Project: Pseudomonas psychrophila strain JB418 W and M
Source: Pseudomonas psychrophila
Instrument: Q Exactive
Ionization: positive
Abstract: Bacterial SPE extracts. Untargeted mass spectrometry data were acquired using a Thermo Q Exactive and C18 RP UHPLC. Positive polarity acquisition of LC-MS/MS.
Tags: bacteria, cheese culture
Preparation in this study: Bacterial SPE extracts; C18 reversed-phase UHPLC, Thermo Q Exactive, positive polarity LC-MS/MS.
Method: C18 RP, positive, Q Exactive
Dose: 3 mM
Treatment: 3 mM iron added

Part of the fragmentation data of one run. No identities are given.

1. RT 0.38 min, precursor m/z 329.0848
(89.937) 33
(136.062) 150
(167.031) 164
(185.043) 153
(329.084) 999

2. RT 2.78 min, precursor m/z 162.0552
(61.965) 37
(84.960) 40
(142.979) 47
(143.086) 115
(162.055) 999

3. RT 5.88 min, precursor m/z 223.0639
(50.545) 614
(60.141) 613
(85.528) 587
(93.278) 654
(131.551) 845
(137.449) 653
(202.403) 797
(220.511) 778
(223.064) 999

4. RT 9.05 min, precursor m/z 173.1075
(90.904) 75
(100.112) 121
(101.116) 88
(118.159) 53
(128.144) 48
(131.930) 94
(149.941) 172
(156.102) 185
(173.108) 999

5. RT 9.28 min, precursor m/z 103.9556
(62.930) 999
(67.253) 22
(97.268) 21

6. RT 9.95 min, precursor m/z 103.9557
(55.930) 44
(62.930) 999

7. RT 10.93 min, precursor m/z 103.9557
(62.930) 999
(72.074) 46
